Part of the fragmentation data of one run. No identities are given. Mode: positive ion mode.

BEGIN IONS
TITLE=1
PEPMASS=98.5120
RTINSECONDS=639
87.002 91
90.939 7
95.011 36
96.009 100
END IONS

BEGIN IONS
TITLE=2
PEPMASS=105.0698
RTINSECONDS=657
79.057 9
105.069 100
END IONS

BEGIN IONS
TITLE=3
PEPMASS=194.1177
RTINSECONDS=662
84.080 11
100.930 8
107.048 10
120.983 11
135.041 27
141.964 10
146.967 13
149.029 12
150.115 16
151.966 9
170.966 10
171.969 13
172.004 13
175.090 9
180.986 13
181.133 10
187.962 12
194.120 100
END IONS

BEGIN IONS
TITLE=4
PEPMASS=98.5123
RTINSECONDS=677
87.004 69
87.060 15
87.115 7
96.009 100
END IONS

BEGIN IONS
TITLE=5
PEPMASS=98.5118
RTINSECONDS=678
77.999 13
82.998 9
87.003 22
90.948 10
96.009 100
END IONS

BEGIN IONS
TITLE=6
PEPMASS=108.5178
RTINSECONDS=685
77.998 27
86.008 12
86.938 12
86.973 14
87.004 55
90.954 11
96.010 100
96.945 9
105.014 12
END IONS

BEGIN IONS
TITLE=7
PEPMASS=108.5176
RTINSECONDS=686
77.997 11
80.053 12
87.005 100
96.012 51
97.011 10
END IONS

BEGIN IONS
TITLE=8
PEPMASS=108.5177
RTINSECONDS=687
74.938 8
76.999 8
86.005 7
87.005 100
87.029 5
95.012 36
96.010 32
97.011 9
98.015 10
99.932 8
104.017 8
105.015 9
END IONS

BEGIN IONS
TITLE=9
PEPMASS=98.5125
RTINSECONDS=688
82.988 11
87.003 41
95.875 14
95.973 6
96.010 100
END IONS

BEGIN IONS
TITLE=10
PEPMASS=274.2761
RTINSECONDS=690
84.960 7
106.092 9
154.963 10
206.978 8
225.893 7
228.944 9
248.860 5
254.245 12
254.986 10
256.266 13
272.264 7
274.277 100
END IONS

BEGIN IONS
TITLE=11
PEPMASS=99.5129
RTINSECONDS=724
88.003 12
96.011 5
97.010 100
98.008 8
END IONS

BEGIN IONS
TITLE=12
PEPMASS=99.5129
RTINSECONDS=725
79.006 12
88.004 21
89.005 9
90.946 4
96.011 6
97.011 100
98.011 12
END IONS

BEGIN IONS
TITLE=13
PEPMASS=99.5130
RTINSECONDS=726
84.944 4
88.005 15
97.011 100
97.061 6
98.008 26
END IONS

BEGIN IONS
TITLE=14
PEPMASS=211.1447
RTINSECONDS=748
85.001 5
86.097 8
86.945 8
98.054 4
114.094 11
125.986 10
138.107 5
141.979 6
144.003 11
154.067 4
155.124 3
155.973 5
183.152 10
184.146 5
193.040 5
211.147 100
END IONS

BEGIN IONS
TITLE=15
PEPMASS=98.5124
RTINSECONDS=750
87.004 50
87.999 5
95.011 7
96.009 100
97.011 11
END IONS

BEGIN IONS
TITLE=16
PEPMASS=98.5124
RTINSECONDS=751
87.004 47
88.004 7
90.948 15
93.009 6
95.012 17
96.009 100
END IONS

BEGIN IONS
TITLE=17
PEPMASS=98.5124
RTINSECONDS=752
77.998 15
86.009 5
87.005 100
90.945 8
96.009 71
END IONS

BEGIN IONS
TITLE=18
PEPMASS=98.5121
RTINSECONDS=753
78.000 5
86.010 5
87.002 36
88.005 5
96.009 100
END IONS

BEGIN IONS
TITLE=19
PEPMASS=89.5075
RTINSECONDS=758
77.996 6
87.005 100
87.504 4
END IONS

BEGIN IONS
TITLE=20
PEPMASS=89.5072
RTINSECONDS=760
86.008 4
87.004 100
END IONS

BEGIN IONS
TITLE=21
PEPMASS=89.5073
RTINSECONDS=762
87.004 100
END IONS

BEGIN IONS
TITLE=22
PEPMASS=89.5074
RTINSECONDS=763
78.000 5
87.004 100
END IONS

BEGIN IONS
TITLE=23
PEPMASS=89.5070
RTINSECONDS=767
77.999 6
87.004 100
END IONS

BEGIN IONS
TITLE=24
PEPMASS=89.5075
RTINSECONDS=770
77.999 15
82.000 7
87.004 100
END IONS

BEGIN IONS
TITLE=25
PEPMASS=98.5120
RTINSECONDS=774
86.008 14
87.004 100
90.949 6
95.993 9
96.009 65
END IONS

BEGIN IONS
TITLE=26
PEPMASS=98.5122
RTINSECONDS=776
83.074 5
87.005 100
88.007 7
90.951 7
91.003 13
95.011 14
96.009 99
END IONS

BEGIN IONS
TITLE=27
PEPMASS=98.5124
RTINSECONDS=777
87.003 100
90.949 9
95.008 10
95.989 11
96.009 58
END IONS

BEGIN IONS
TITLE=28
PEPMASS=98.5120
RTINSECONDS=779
78.000 14
81.068 14
86.008 13
87.003 100
90.944 13
96.012 77
END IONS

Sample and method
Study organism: Escherichia coli
Instrument: maXis 4G
Preparation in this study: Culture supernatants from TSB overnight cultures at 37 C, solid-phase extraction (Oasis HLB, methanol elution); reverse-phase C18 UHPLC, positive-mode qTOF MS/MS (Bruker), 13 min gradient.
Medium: tryptic soy broth
Extract: solid-phase extraction, methanol eluate
Material: culture supernatant
Study: AMG Bloom Attack
Keywords: bacteria, cultures, bloom
